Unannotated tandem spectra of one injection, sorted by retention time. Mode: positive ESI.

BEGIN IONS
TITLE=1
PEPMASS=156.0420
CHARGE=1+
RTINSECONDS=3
156.042 999
113.964 533
72.938 418
131.974 346
74.097 171
90.948 159
130.063 132
114.965 58
133.974 37
132.959 36
115.964 35
73.938 30
108.959 29
55.935 24
END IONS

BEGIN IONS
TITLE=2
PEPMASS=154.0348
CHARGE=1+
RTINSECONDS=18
131.019 999
154.035 415
149.029 261
100.025 167
113.008 92
132.020 82
118.035 67
103.024 37
126.078 32
110.035 30
136.050 30
136.024 27
150.031 25
82.014 25
END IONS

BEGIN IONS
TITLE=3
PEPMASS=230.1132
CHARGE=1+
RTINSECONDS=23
230.115 999
100.076 995
184.108 239
70.066 227
81.034 145
203.040 96
84.081 93
114.092 91
211.107 81
159.076 81
115.087 72
114.066 69
193.097 64
98.060 60
END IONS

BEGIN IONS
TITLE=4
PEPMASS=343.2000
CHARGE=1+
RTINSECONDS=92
343.202 999
144.081 244
282.029 186
70.066 163
84.081 115
86.097 111
145.084 85
213.049 70
152.151 69
146.092 67
128.070 63
END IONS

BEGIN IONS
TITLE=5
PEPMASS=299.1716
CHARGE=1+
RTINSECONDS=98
299.171 999
70.066 144
86.097 106
84.081 103
170.833 52
122.072 52
188.102 51
268.080 49
90.939 46
95.966 41
62.069 41
END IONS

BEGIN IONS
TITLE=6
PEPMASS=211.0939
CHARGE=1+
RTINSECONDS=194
211.094 999
84.081 165
81.034 129
82.066 91
55.055 90
193.122 81
83.086 73
178.047 71
131.086 61
83.050 61
166.122 61
110.061 59
130.086 58
207.905 49
END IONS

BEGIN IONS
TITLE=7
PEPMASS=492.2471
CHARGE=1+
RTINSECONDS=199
492.246 999
86.097 241
70.066 241
116.071 159
84.081 159
315.135 82
72.081 80
120.081 72
264.732 72
249.905 69
322.301 64
END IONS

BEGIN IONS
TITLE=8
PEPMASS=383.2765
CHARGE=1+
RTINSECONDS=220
383.277 999
84.081 73
116.071 44
70.066 38
86.097 33
325.675 26
72.081 26
297.152 25
133.031 24
110.982 22
END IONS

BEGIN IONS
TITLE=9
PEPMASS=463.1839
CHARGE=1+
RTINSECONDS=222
463.181 999
84.081 152
350.131 139
86.097 135
126.022 123
185.133 90
159.117 89
236.147 84
120.081 74
293.167 72
81.070 67
344.942 63
140.857 62
116.070 59
END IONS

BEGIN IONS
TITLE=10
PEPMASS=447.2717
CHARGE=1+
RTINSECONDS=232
447.272 999
84.081 183
86.097 116
89.060 98
110.072 74
128.875 70
120.080 67
161.175 65
183.131 61
70.066 59
73.029 55
END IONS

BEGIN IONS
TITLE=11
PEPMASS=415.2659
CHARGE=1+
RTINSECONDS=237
415.267 999
257.150 110
84.081 87
86.097 84
70.066 75
127.112 71
253.196 56
212.074 54
136.931 51
119.086 51
153.989 44
112.900 42
63.058 38
END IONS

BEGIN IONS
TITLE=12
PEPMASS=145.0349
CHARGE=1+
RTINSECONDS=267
122.019 999
84.960 123
97.008 96
121.966 85
145.035 55
117.070 37
102.970 22
END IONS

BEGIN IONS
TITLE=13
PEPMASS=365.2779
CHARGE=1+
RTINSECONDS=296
126.052 999
262.214 876
307.271 483
357.898 215
END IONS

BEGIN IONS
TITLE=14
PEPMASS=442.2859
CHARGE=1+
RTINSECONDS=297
442.284 999
95.086 289
121.102 177
159.117 168
176.151 143
161.133 135
419.385 113
133.101 112
109.102 109
107.086 105
147.117 104
173.132 103
53.063 88
69.020 78
END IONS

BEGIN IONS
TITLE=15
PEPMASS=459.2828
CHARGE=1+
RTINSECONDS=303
459.283 999
95.086 180
107.086 122
121.101 111
133.101 97
400.245 92
147.117 92
145.101 78
173.132 74
135.117 70
161.133 70
109.102 63
159.116 58
394.838 57
END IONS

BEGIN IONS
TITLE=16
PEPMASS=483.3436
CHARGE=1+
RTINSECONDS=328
483.349 999
228.048 209
341.131 195
274.054 94
159.117 83
209.112 62
157.938 54
277.320 54
185.018 53
60.947 45
85.928 45
END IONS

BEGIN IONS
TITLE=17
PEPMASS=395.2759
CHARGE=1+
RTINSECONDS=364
395.277 999
187.148 178
173.132 177
95.086 173
119.086 171
145.101 135
175.147 112
159.117 109
161.133 104
147.117 97
121.101 95
81.071 83
189.163 81
163.148 74
END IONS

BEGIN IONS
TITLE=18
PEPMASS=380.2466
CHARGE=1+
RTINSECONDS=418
339.220 999
357.231 596
321.210 363
380.249 121
375.242 96
340.224 95
358.233 61
80.948 39
362.239 28
262.248 23
151.111 23
62.998 21
END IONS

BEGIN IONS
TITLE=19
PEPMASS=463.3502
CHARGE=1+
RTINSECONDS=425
463.350 999
457.982 91
423.352 73
338.957 72
147.998 62
END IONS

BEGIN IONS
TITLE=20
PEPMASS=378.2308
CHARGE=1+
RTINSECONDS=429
355.215 999
337.204 311
373.226 109
356.218 93
198.913 44
67.007 38
END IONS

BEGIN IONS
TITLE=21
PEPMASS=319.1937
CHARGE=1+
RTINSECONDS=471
319.194 999
56.966 192
150.090 38
69.888 38
END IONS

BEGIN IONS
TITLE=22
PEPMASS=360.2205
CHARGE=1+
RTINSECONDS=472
337.205 999
319.194 713
338.210 116
360.221 70
320.198 54
355.214 35
56.966 34
112.081 20
END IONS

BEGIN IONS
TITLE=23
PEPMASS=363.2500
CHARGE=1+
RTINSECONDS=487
363.250 999
90.977 125
140.979 68
247.118 61
END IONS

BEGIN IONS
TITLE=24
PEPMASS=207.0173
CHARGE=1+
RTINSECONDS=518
115.964 999
133.975 553
184.002 211
165.114 108
156.991 83
165.991 82
116.972 56
124.087 49
166.097 36
148.087 34
138.979 34
102.957 22
83.061 22
END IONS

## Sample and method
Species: Rattus norvegicus
MS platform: Q Exactive
Material: feces
Strain: Sprague Dawley
Latitude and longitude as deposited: 42.06 N, 87.67 W
Time: time point 1
Extract: methanol-water methanol-water (1:1)
Treatment: control diet
Method: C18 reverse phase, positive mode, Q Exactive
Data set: ONR Primary - Stool and Plasma
